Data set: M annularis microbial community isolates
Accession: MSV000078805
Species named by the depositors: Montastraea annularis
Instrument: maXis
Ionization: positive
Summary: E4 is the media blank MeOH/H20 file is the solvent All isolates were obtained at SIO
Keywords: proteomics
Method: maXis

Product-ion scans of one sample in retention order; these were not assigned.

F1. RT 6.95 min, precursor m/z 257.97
peak_mz Abundance
234.95 100
252.95 54
257.95 50
216.93 42
194.91 34
165.40 33
252.98 28
254.00 28
198.92 26
203.43 26
186.92 26
158.93 25
219.44 25
174.02 25
203.00 25
119.95 24
218.93 24
224.92 24
140.92 23
235.95 23
246.12 23
200.92 22

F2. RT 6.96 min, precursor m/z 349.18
peak_mz Abundance
349.17 100
282.92 67
276.85 52
300.92 51
299.40 50
330.88 48
293.10 42
311.86 41
311.91 41
254.33 40
248.88 38
339.86 38
284.61 36
309.86 36
216.86 36
266.55 36
317.11 35
204.94 33
302.40 33
289.18 32
327.49 31
301.02 31

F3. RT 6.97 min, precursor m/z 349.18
peak_mz Abundance
349.18 100
266.41 20
270.43 20
329.91 20
269.92 19
310.74 18
241.94 18
337.25 18
291.54 17
332.39 17
215.88 16
261.41 16
331.55 16
284.25 16
314.63 16
244.87 15
329.88 15
291.39 15
318.89 15
286.91 14
193.94 13
236.93 13

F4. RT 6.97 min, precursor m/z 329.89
peak_mz Abundance
281.91 100
263.90 86
270.89 69
291.40 66
305.95 65
243.10 63
264.93 60
271.45 59
223.93 58
273.52 53
320.89 52
182.78 49
240.28 48
245.90 48
233.90 47
258.93 47
245.87 46
260.92 46
270.39 46
245.89 45
285.64 43
272.89 42

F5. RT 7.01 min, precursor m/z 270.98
peak_mz Abundance
260.91 100
239.16 65
163.54 58
250.95 50
230.91 49
202.04 48
170.92 47
248.93 44
195.41 43
265.93 42
117.39 39
224.91 37
239.92 36
252.93 36
168.92 35
186.92 35
243.12 35
228.96 33
232.93 33
237.89 33
269.16 33
120.58 32

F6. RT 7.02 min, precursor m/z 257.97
peak_mz Abundance
232.93 100
234.94 91
198.09 57
257.95 57
198.92 55
205.57 48
198.93 48
213.95 46
219.89 45
231.95 43
214.92 41
252.95 41
245.11 40
242.95 39
236.96 38
257.99 37
217.92 36
192.88 35
195.91 33
216.35 33
216.93 33
222.93 33

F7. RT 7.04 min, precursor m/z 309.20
peak_mz Abundance
309.20 100
268.93 38
309.16 36
252.43 34
254.42 32
292.41 32
299.92 32
307.24 30
309.24 30
269.91 30
142.93 29
264.28 29
290.89 27
258.89 24
234.93 24
272.88 24
258.93 23
309.13 22
290.93 22
308.93 22
286.94 21
250.92 21

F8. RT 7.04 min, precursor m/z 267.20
peak_mz Abundance
267.19 100
246.58 63
221.14 59
195.41 53
102.66 48
159.34 48
212.14 46
243.07 45
235.93 44
220.94 42
238.89 42
188.91 40
231.92 40
230.93 39
178.92 38
161.99 37
267.12 37
215.90 36
188.74 35
203.92 35
134.94 33
202.92 32

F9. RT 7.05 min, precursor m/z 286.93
peak_mz Abundance
262.95 100
261.43 49
279.42 49
207.88 46
225.90 45
236.87 42
284.33 42
123.88 41
271.93 41
107.42 38
244.12 38
266.05 38
285.29 38
269.92 37
218.94 36
252.40 35
261.91 35
252.91 34
285.27 34
235.95 33
264.44 33
228.92 32

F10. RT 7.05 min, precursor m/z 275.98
peak_mz Abundance
234.96 100
216.94 72
180.94 37
183.91 36
264.44 32
221.93 31
213.92 28
270.04 26
169.75 26
212.92 26
216.79 24
222.92 23
159.46 22
212.43 22
269.92 22
252.96 21
175.92 21
246.78 21
252.90 21
191.94 20
198.93 20
257.97 20

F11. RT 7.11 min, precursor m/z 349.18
peak_mz Abundance
349.17 100
290.90 69
299.92 48
288.88 46
294.24 46
341.39 42
330.46 41
331.38 41
256.29 41
342.04 41
211.30 40
312.24 39
149.90 39
311.88 39
276.85 38
329.89 38
313.22 37
315.42 37
321.36 37
328.38 36
348.88 35
218.63 34

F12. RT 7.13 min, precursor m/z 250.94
peak_mz Abundance
234.95 100
216.94 73
230.93 53
221.92 43
238.96 40
249.15 37
208.43 36
239.94 36
125.99 34
216.60 32
249.18 31
201.45 30
116.93 30
244.94 30
211.99 29
236.93 29
231.44 28
232.93 28
199.43 28
211.93 28
226.96 28
251.22 28

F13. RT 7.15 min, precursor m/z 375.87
peak_mz Abundance
343.20 100
211.88 62
301.38 61
158.84 60
240.88 57
263.88 56
327.92 56
290.90 55
327.89 55
272.89 52
254.87 51
350.53 51
308.41 49
338.89 48
352.93 47
354.88 47
361.24 47
258.90 45
302.88 45
266.40 44
276.35 44
277.41 41

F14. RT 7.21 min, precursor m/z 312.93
peak_mz Abundance
276.91 100
294.92 60
300.92 40
277.44 35
204.94 35
308.92 34
289.56 33
290.91 32
310.22 32
312.93 32
251.95 31
299.91 31
291.40 29
282.42 28
305.93 28
232.85 28
197.94 27
278.90 24
260.92 23
295.92 23
223.06 23
269.92 23

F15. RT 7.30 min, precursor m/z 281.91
peak_mz Abundance
134.94 100
267.92 84
251.42 76
261.92 71
177.96 66
193.95 65
194.94 65
252.41 65
252.91 65
224.90 61
215.92 58
221.94 58
260.91 58
208.43 57
231.90 56
258.98 56
261.42 54
197.09 53
194.91 52
239.13 51
252.97 51
253.41 51

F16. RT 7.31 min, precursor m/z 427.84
peak_mz Abundance
410.86 100
352.95 91
271.43 81
348.20 81
158.96 77
309.20 77
312.87 73
402.06 73
382.95 71
357.87 69
320.83 67
370.17 64
264.88 63
312.30 63
327.88 63
391.05 63
288.92 61
385.25 61
396.85 61
282.85 57
376.90 56
111.12 54

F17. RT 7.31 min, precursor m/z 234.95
peak_mz Abundance
216.94 100
200.94 52
207.08 52
234.95 47
154.97 43
157.91 42
173.93 40
191.95 40
223.94 40
195.14 38
168.97 37
203.45 36
231.94 34
193.95 33
213.94 32
227.66 32
163.03 30
200.92 29
192.95 29
117.28 27
212.45 27
158.93 26

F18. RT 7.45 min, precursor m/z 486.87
peak_mz Abundance
464.87 100
428.86 86
401.98 69
446.86 67
297.91 66
467.81 59
333.85 54
357.87 53
347.34 51
424.45 51
435.42 49
332.86 48
448.78 48
402.32 47
410.85 47
313.20 46
429.08 45
351.86 44
399.83 44
442.20 44
442.86 44
240.10 43

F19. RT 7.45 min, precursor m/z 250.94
peak_mz Abundance
234.95 100
231.44 50
205.44 47
225.45 44
167.92 43
156.92 41
164.92 41
217.93 41
195.41 40
198.98 40
237.61 39
200.95 37
212.46 37
212.91 37
211.93 36
190.94 36
212.94 36
118.37 35
205.94 34
226.94 34
235.94 34
223.43 33

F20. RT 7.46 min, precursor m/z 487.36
peak_mz Abundance
487.36 100
464.88 99
428.85 63
448.87 62
429.85 48
446.14 46
406.35 38
403.33 35
423.33 34
223.93 33
446.86 33
215.15 32
447.87 31
222.91 31
313.20 31
266.04 29
276.89 29
291.02 29
394.83 29
420.87 29
406.18 28
430.85 28

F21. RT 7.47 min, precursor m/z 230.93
peak_mz Abundance
164.92 100
190.95 67
184.97 56
172.91 49
191.95 46
218.43 46
210.45 44
194.91 44
221.14 42
158.93 41
214.95 40
230.94 38
229.14 35
200.95 33
104.96 32
195.63 29
208.96 26
229.08 26
226.77 23
227.57 19
132.98 18
196.96 17

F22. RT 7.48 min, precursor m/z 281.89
peak_mz Abundance
269.92 100
260.92 71
224.90 60
233.43 48
279.93 42
186.91 41
210.91 40
138.42 37
235.96 36
242.93 34
270.42 34
223.93 33
249.92 33
237.46 33
170.94 32
192.91 32
213.92 31
226.92 31
261.41 31
277.90 31
221.45 30
252.91 30

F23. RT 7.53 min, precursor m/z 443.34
peak_mz Abundance
443.34 100
355.88 24
262.92 21
302.88 20
443.48 20
380.86 19
396.89 19
397.84 18
353.82 18
350.85 18
359.88 17
362.18 16
419.83 16
268.94 15
232.17 14
277.47 14
354.87 14
426.17 14
379.93 14
417.85 14
186.92 13
351.86 13

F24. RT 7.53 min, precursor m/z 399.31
peak_mz Abundance
399.31 100
378.37 57
292.98 55
290.89 54
337.89 54
187.57 53
388.86 51
374.35 50
354.87 50
235.13 46
272.44 45
298.27 43
329.88 43
334.36 43
312.83 42
187.03 40
254.56 40
292.90 40
305.03 39
382.89 39
355.89 37
354.22 36

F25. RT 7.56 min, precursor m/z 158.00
peak_mz Abundance
124.97 100
131.98 54
135.95 53
101.39 52
136.55 51
143.99 51
116.98 48
109.00 45
133.98 45
158.00 39
153.00 37
142.99 36
106.99 34
153.96 29
125.01 27
128.94 10

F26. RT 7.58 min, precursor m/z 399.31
peak_mz Abundance
399.31 100
266.72 30
333.89 25
272.12 25
102.95 24
250.86 24
342.86 24
375.87 23
332.89 22
301.90 22
311.81 21
356.37 21
397.20 21
162.98 21
330.39 21
356.88 19
340.87 18
357.89 18
374.89 18
367.87 18
357.16 17
317.19 16

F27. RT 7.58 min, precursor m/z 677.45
peak_mz Abundance
677.44 100
613.35 23
172.12 22
584.82 18
523.74 16
523.32 15
630.76 12
646.76 12
637.71 12
548.74 11
639.75 11
524.68 10
677.39 10
612.74 8
539.69 7
560.01 6
234.30 2

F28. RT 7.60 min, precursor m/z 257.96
peak_mz Abundance
234.94 100
252.95 77
257.97 65
214.92 62
216.16 53
184.88 47
116.97 46
239.96 42
172.93 41
182.93 41
150.04 39
215.92 39
242.90 38
197.91 38
198.92 38
231.92 38
244.92 38
136.94 36
211.93 36
215.05 36
217.94 36
220.00 35

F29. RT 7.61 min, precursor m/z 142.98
peak_mz Abundance
121.97 100
131.96 35
103.96 25
102.01 24
101.95 22

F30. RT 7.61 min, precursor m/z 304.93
peak_mz Abundance
281.91 100
283.91 100
246.90 92
290.90 89
245.41 88
266.23 88
227.88 86
293.63 82
242.43 78
300.48 78
272.43 77
292.93 72
205.12 71
265.91 71
300.92 71
243.42 69
304.93 68
287.88 65
303.18 65
245.88 63
298.10 63
210.18 62

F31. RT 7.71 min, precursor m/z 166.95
peak_mz Abundance
125.98 100
144.00 52
142.99 29
143.93 27
149.06 27
97.95 25
123.71 21
143.37 19
134.96 18
144.24 16

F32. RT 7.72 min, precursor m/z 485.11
peak_mz Abundance
485.11 100
365.15 37
428.85 35
294.05 24
381.06 24
448.82 23
397.86 22
109.08 22
425.23 22
443.19 22
385.09 20
410.88 20
442.05 20
464.95 19
288.92 19
398.85 19
438.80 19
482.88 19
401.17 18
251.49 17
424.19 17
364.85 16

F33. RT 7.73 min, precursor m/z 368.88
peak_mz Abundance
301.37 100
274.87 89
331.89 82
369.19 78
327.55 77
158.68 69
301.90 69
324.34 69
312.37 65
315.04 65
320.90 65
267.94 63
319.84 63
339.90 57
146.72 55
269.90 55
326.87 55
194.91 54
308.98 54
335.27 54
366.27 54
302.89 52

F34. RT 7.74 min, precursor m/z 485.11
peak_mz Abundance
485.11 100
446.87 29
398.92 26
213.83 22
371.91 22
375.81 22
440.82 21
447.88 21
444.58 20
314.86 20
393.35 20
435.85 19
348.40 17
368.89 16
441.83 16
350.89 16
440.86 16
442.19 16
482.32 16
370.87 15
439.79 15
456.87 15

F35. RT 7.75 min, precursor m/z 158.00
peak_mz Abundance
115.97 100
128.95 80
116.98 56
142.99 52
144.97 51
133.98 50
106.96 48
125.47 48
131.97 44
133.51 42
158.10 42
97.96 40
136.51 39
107.00 37
124.97 34
153.95 33
143.98 17
124.24 14
151.35 11
134.82 5

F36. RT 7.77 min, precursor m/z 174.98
peak_mz Abundance
174.98 100
138.95 69
127.45 58
154.96 56
160.08 56
163.94 55
156.96 54
126.01 53
142.99 52
117.00 50
153.97 50
111.13 49
116.98 49
158.01 49
166.01 48
143.04 47
106.99 46
147.10 46
132.00 45
140.95 43
165.11 43
161.98 42

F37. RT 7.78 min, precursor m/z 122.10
peak_mz Abundance
122.10 100
106.07 40
107.07 38
103.95 33

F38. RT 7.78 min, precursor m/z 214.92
peak_mz Abundance
200.95 100
190.62 71
211.97 62
173.11 60
209.95 59
156.96 58
173.93 58
194.96 58
202.74 58
201.96 55
191.94 52
174.59 51
165.42 48
201.45 46
134.38 45
215.15 45
202.15 44
126.99 43
215.09 43
178.96 42
194.91 42
156.99 41

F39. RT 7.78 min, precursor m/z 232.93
peak_mz Abundance
214.92 100
182.93 55
170.93 48
184.97 48
201.44 47
205.46 45
208.97 45
205.63 43
232.93 42
210.93 41
216.95 39
212.92 38
140.92 36
208.95 36
200.95 35
179.61 34
198.92 33
213.58 33
137.98 32
157.94 32
212.97 32
128.95 31

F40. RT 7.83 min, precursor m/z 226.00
peak_mz Abundance
184.97 100
155.43 45
194.62 45
153.96 40
134.10 39
148.45 39
202.95 39
212.14 39
182.93 38
191.44 37
224.14 37
185.96 36
226.16 36
211.95 35
101.95 34
200.95 34
146.96 33
184.03 33
202.03 33
177.96 32
156.06 31
186.11 31

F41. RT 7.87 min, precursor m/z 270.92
peak_mz Abundance
158.93 100
230.94 75
261.13 70
233.36 62
232.93 58
260.91 58
191.12 53
212.61 51
266.01 49
248.94 48
176.98 47
229.45 44
270.92 44
226.11 40
271.12 40
147.33 38
233.91 38
267.40 38
250.95 37
229.21 31
140.92 28
251.92 26

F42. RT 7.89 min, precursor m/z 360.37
peak_mz Abundance
338.90 100
290.90 70
310.16 64
331.89 59
340.54 57
360.34 56
327.88 53
281.19 50
360.28 50
272.41 50
360.36 50
299.88 49
269.92 47
294.15 47
297.89 47
308.55 47
303.05 45
307.88 45
221.49 44
280.89 44
291.86 44
336.89 44

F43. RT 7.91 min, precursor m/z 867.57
peak_mz Abundance
867.56 100
311.26 35
827.64 34
674.72 32
711.83 30
805.21 30
786.68 30
815.17 30
775.69 29
867.66 29
733.75 27
769.20 27
825.04 27
807.65 26
749.68 24
792.68 24
850.76 24
801.14 24
486.93 21
784.70 21
803.80 20
855.15 19

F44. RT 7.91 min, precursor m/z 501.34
peak_mz Abundance
501.34 100
398.49 69
440.15 61
462.81 56
467.78 52
384.85 51
426.84 50
457.25 50
438.20 49
420.81 45
469.85 41
371.18 40
256.06 39
362.87 39
387.86 38
438.84 38
408.81 37
194.43 36
418.20 34
434.86 34
358.83 33
457.81 33

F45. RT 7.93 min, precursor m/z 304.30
peak_mz Abundance
304.30 100
263.91 70
279.59 57
269.92 52
298.41 45
273.90 41
215.90 39
238.01 39
198.04 36
253.08 36
266.03 36
270.96 35
258.92 34
297.90 34
288.90 33
291.41 33
243.90 32
273.08 32
282.92 31
260.91 30
242.91 30
282.89 30

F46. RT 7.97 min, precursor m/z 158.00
peak_mz Abundance
133.98 100
143.99 38
115.97 33
116.97 33
125.00 33
106.96 32
124.98 31
149.00 24

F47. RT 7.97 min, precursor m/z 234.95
peak_mz Abundance
234.95 100
221.15 58
185.88 52
183.94 51
196.11 50
216.93 50
185.92 50
165.90 47
199.94 47
191.94 46
209.12 46
211.47 46
122.06 45
204.93 44
209.94 44
142.91 43
201.94 43
95.08 42
170.97 41
210.95 40
179.88 39
192.91 39

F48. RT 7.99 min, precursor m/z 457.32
peak_mz Abundance
457.32 100
350.25 59
389.89 59
278.87 53
370.04 47
369.90 46
406.87 45
415.24 45
416.24 45
305.87 42
357.19 42
281.89 41
311.85 40
392.83 39
426.03 39
310.91 38
352.82 37
321.89 36
342.88 36
372.83 36
366.87 34
457.36 34

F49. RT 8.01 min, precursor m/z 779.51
peak_mz Abundance
779.51 100
626.73 47
512.26 42
221.06 41
603.38 38
432.86 36
516.07 35
541.25 35
667.74 35
696.71 35
695.74 33
613.28 32
428.87 29
546.79 29
646.73 27
730.68 27
564.44 26
157.75 24
513.90 24
414.83 23
660.73 23
767.57 23

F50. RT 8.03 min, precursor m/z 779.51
peak_mz Abundance
779.51 100
662.67 26
692.47 24
463.23 23
698.22 23
743.74 22
456.16 21
779.42 20
660.71 19
688.68 18
716.68 18
725.79 16
732.77 13
439.16 12
733.64 12
779.63 12
273.75 3

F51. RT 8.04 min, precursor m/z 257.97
peak_mz Abundance
230.93 100
234.96 66
217.65 63
234.94 62
232.93 58
251.43 58
198.92 56
150.91 54
197.92 54
235.93 50
253.94 50
158.93 49
142.79 45
194.91 45
214.58 45
215.12 45
216.94 41
214.91 39
159.93 35
102.78 34
236.09 33
160.15 31

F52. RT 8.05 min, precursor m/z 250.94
peak_mz Abundance
234.96 100
212.93 98
125.99 54
170.91 47
140.92 40
146.92 40
163.96 40
224.45 40
229.43 37
149.90 36
208.95 36
160.93 34
211.43 34
185.92 33
200.24 33
209.94 33
226.93 33
192.43 32
173.94 32
234.90 32
152.49 31
205.94 31

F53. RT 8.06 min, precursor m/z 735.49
peak_mz Abundance
735.49 100
648.68 36
591.80 24
228.19 23
166.22 21
652.73 21
451.28 21
629.73 21
614.79 19
640.99 19
588.74 18
690.76 18
190.25 17
528.85 16
666.74 16
697.72 16
536.77 13
674.70 12
548.74 12
644.72 10
649.99 10
733.55 10

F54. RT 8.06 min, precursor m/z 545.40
peak_mz Abundance
545.40 100
460.47 33
470.81 32
466.88 27
457.30 26
465.88 26
494.99 26
482.48 25
332.88 25
397.50 25
410.85 25
411.35 24
430.84 22
451.84 22
490.01 22
481.78 20
502.83 20
376.29 18
381.85 18
540.94 18
374.82 18
448.86 18

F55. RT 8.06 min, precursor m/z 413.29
peak_mz Abundance
413.29 100
356.89 60
300.88 49
133.37 42
293.64 35
370.84 34
305.84 32
376.84 32
365.88 30
369.15 29
361.89 28
353.16 28
380.77 27
411.27 27
267.85 26
313.18 26
224.58 25
354.88 25
368.68 25
274.90 24
317.18 24
334.92 23

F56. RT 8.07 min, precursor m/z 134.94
peak_mz Abundance
134.10 100

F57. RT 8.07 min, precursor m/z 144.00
peak_mz Abundance
121.97 100
115.97 55
122.97 53
124.50 45
100.11 35
123.97 35
103.96 34
125.99 33
131.96 33
133.98 33
97.96 30
118.19 29
128.96 28
133.96 21
133.93 8

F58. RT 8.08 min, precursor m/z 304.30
peak_mz Abundance
304.30 100
261.41 59
232.92 47
278.51 44
266.87 41
170.96 38
234.93 38
255.38 38
263.90 38
286.93 38
260.92 37
201.16 36
251.05 36
279.93 32
196.91 31
265.89 31
254.92 29
282.91 29
302.17 28
255.89 26
199.42 26
192.91 23

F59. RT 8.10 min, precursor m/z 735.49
peak_mz Abundance
735.48 100
577.38 46
466.80 45
582.79 37
538.75 36
584.70 34
646.77 32
698.31 32
124.61 31
601.76 31
499.75 27
636.73 27
719.73 27
638.76 26
598.78 24
653.71 24
733.45 22
693.46 21
560.79 19
565.73 16
704.99 16
216.77 4

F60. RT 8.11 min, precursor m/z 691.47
peak_mz Abundance
691.46 100
391.23 46
548.78 44
559.77 40
653.76 34
350.88 31
602.79 31
608.26 31
586.23 30
691.52 30
530.76 29
624.78 28
672.27 28
672.71 28
651.12 27
660.81 26
434.87 25
490.86 23
691.38 21
384.83 20
486.87 20
665.07 20
